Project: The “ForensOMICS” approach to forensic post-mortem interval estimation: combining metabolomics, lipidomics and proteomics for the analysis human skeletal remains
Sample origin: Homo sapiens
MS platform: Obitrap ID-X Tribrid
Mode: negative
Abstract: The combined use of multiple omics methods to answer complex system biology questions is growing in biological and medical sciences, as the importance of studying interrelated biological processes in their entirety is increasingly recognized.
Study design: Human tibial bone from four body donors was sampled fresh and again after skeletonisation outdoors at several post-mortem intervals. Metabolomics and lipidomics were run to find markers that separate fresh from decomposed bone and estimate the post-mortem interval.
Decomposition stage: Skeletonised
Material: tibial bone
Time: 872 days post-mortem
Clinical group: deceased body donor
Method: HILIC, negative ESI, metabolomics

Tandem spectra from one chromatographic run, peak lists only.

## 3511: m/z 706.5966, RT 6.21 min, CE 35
above 30% of base peak at m/z 660.5959.
5-30% at m/z 114.0698,134.1348,230.0904,339.8927,386.3444,442.8727,568.1890,642.5837.

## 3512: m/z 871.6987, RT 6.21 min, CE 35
above 30% of base peak at m/z 281.2469,871.6993.
5-30% at m/z 260.0621,277.2162,279.2310,295.2265,297.2415,311.2214,359.1322,383.9731,405.3912,517.4050,589.4459,591.8346.

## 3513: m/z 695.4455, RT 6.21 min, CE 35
above 30% of base peak at m/z 112.9848,277.2155,279.2317,627.4587.
5-30% at m/z 170.0793,184.9334,349.8684,353.7292,367.0569,487.6768.

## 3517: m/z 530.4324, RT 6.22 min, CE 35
above 30% of base peak at m/z 84.0085.
5-30% at m/z 76.9232,84.0111,142.0955,146.1322,185.0246,231.2945,246.1789,387.8398,476.9229,516.1841.

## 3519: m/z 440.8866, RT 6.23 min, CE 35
above 30% of base peak at m/z 174.9551,304.9128.
5-30% at m/z 66.0810,163.0833,254.2229,325.3122,359.3544,385.1018,399.4226.

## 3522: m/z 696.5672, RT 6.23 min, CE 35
above 30% of base peak at m/z 106.9994,112.9847,214.1342,237.1130,260.1544,280.2351,520.0777,566.5767,605.8463,628.4637,696.5643.

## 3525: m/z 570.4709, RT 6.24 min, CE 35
above 30% of base peak at m/z 392.2348,524.3317,524.4673.
5-30% at m/z 93.0609,97.9835,111.0670,113.0866,147.1059,165.0777,222.2345,391.2313,423.0708,480.2969,500.5201.

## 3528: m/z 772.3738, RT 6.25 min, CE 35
above 30% of base peak at m/z 100.9329,158.9745,462.2841,594.3815,726.4785.
5-30% at m/z 94.9395,115.9199,130.0213,134.0066,236.7921.

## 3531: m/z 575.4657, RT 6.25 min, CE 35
above 30% of base peak at m/z 171.1020,211.1330,279.2317,281.2474,557.4187.
5-30% at m/z 96.8596,115.0001,140.9517,278.1982,317.1776,382.3168.

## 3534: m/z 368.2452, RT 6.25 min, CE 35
above 30% of base peak at m/z 199.0445,224.0760,296.0970,324.0921.
5-30% at m/z 153.9268,156.9977,168.8774,181.1128,186.9620,264.0345,268.0657,301.0182,315.2166,337.0673.

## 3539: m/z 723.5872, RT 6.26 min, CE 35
above 30% of base peak at m/z 149.9929,176.7949,228.1206,268.3243,322.8284,410.0933,416.3394,435.6603,461.7011,491.3043.

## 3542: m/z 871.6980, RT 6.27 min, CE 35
above 30% of base peak at m/z 281.2470,311.2209,871.6993.
5-30% at m/z 277.2156,293.2104,295.2261,297.2414,367.1274,520.1503,560.9776,589.4446,591.4591,723.8686,784.2632.
